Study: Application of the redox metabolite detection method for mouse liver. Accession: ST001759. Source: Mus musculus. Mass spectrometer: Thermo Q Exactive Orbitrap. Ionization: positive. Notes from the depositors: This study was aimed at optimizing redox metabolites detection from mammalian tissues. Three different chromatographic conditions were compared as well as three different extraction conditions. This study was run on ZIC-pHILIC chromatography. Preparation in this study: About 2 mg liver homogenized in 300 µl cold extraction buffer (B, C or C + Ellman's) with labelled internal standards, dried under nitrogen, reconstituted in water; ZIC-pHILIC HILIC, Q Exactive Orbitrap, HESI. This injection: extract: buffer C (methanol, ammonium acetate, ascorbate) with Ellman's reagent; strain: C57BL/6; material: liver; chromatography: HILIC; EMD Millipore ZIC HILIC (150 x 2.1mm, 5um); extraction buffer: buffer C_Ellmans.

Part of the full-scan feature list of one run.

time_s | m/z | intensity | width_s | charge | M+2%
709 | 673.090 | 6.1e4 | 15 | - | -
709 | 70.571 | 5.8e4 | 13 | - | -
709 | 177.039 | 5.2e4 | 13 | - | -
709 | 310.113 | 5.0e4 | 11 | - | -
709 | 482.405 | 4.3e4 | 120 | - | -
709 | 70.569 | 4.2e4 | 13 | - | -
709 | 174.992 | 4.2e4 | 76 | - | -
709 | 771.057 | 4.2e4 | 15 | - | -
709 | 233.175 | 4.1e4 | 70 | - | -
709 | 349.074 | 3.7e4 | 15 | - | -
709 | 327.078 | 3.5e4 | 9 | - | -
709 | 271.053 | 3.2e4 | 13 | - | -
709 | 294.122 | 3.0e4 | 9 | - | -
709 | 691.059 | 2.5e4 | 9 | - | -
711 | 305.134 | 2.8e5 | 11 | - | -
711 | 258.110 | 2.1e5 | 13 | - | -
711 | 733.109 | 1.7e5 | 15 | 1 | -
711 | 669.079 | 1.6e5 | 15 | 1 | 56
711 | 308.081 | 1.5e5 | 13 | - | -
711 | 755.090 | 1.3e5 | 15 | 1 | -
711 | 749.075 | 1.2e5 | 15 | 1 | -
711 | 444.031 | 1.1e5 | 44 | - | -
711 | 249.071 | 1.0e5 | 11 | - | -
711 | 262.050 | 9.6e4 | 13 | - | -
711 | 185.077 | 8.0e4 | 15 | - | -
711 | 489.398 | 7.7e4 | 105 | - | -
711 | 277.032 | 5.1e4 | 15 | - | -
711 | 173.092 | 5.0e4 | 9 | - | -
711 | 245.077 | 4.8e4 | 11 | - | -
711 | 234.097 | 4.6e4 | 9 | - | -
711 | 165.087 | 4.6e4 | 15 | - | -
711 | 137.046 | 4.3e4 | 13 | - | -
711 | 664.463 | 4.0e4 | 33 | - | -
711 | 150.027 | 4.0e4 | 9 | - | -
711 | 333.086 | 3.9e4 | 17 | - | -
711 | 421.321 | 3.5e4 | 105 | - | -
711 | 468.389 | 3.4e4 | 20 | - | -
711 | 165.113 | 3.4e4 | 13 | - | -
711 | 244.191 | 3.4e4 | 13 | - | -
711 | 185.092 | 3.2e4 | 9 | - | -
711 | 777.070 | 3.2e4 | 9 | - | -
711 | 178.123 | 2.9e4 | 15 | - | -
711 | 166.086 | 2.8e4 | 17 | - | -
711 | 535.265 | 2.7e4 | 13 | - | -
711 | 114.066 | 2.4e4 | 9 | - | -
714 | 556.138 | 1.6e5 | 13 | - | -
714 | 308.091 | 1.1e5 | 15 | - | -
714 | 414.006 | 9.6e4 | 9 | - | -
714 | 260.001 | 5.5e4 | 15 | - | -
714 | 218.975 | 5.3e4 | 17 | - | -
714 | 123.117 | 3.8e4 | 9 | - | -
714 | 218.984 | 3.0e4 | 11 | - | -
714 | 253.180 | 2.6e4 | 22 | - | -
714 | 244.024 | 2.6e4 | 13 | - | -
714 | 332.005 | 2.5e4 | 20 | - | -
716 | 142.939 | 1.7e5 | 17 | - | -
716 | 259.021 | 1.0e5 | 22 | - | -
716 | 299.013 | 6.6e4 | 22 | - | -
716 | 262.888 | 6.5e4 | 13 | - | -
716 | 340.063 | 4.2e4 | 9 | - | -
716 | 265.180 | 3.6e4 | 24 | - | -
716 | 415.211 | 3.3e4 | 44 | - | -
716 | 312.167 | 3.3e4 | 26 | - | -
716 | 236.113 | 3.0e4 | 15 | - | -
716 | 128.071 | 2.9e4 | 22 | - | -
716 | 262.897 | 2.8e4 | 11 | - | -
716 | 611.184 | 2.6e4 | 17 | - | -
716 | 180.045 | 2.5e4 | 13 | - | -
716 | 283.957 | 2.4e4 | 9 | - | -
718 | 164.921 | 7.8e4 | 26 | - | -
718 | 684.202 | 4.6e4 | 109 | - | -
718 | 466.013 | 3.3e4 | 13 | - | -
718 | 179.064 | 3.2e4 | 9 | - | -
718 | 145.170 | 3.1e4 | 20 | - | -
720 | 209.154 | 3.3e4 | 31 | - | -
720 | 758.220 | 3.1e4 | 17 | - | -
720 | 186.185 | 2.7e4 | 9 | - | -
720 | 167.154 | 2.6e4 | 20 | - | -
720 | 117.139 | 2.6e4 | 13 | - | -
722 | 234.077 | 2.2e5 | 46 | - | -
722 | 215.016 | 4.0e4 | 15 | - | -
722 | 240.142 | 3.7e4 | 24 | - | -
722 | 350.326 | 2.7e4 | 11 | - | -
725 | 250.051 | 6.3e4 | 39 | - | -
725 | 188.176 | 5.5e4 | 70 | - | -
725 | 190.050 | 3.6e4 | 202 | - | -
725 | 327.253 | 3.6e4 | 46 | - | -
725 | 409.183 | 3.3e4 | 11 | - | -
725 | 240.096 | 3.2e4 | 11 | - | -
725 | 125.096 | 3.2e4 | 22 | - | -
725 | 154.098 | 2.7e4 | 13 | - | -
725 | 225.196 | 2.6e4 | 20 | - | -
725 | 252.123 | 2.5e4 | 15 | - | -
727 | 296.985 | 1.7e5 | 28 | - | -
727 | 322.992 | 1.3e5 | 22 | - | -
727 | 477.969 | 9.0e4 | 24 | - | -
727 | 341.003 | 8.7e4 | 22 | - | -
727 | 301.152 | 6.2e4 | 20 | - | -
727 | 500.954 | 5.2e4 | 24 | - | -
727 | 173.103 | 4.2e4 | 20 | - | -
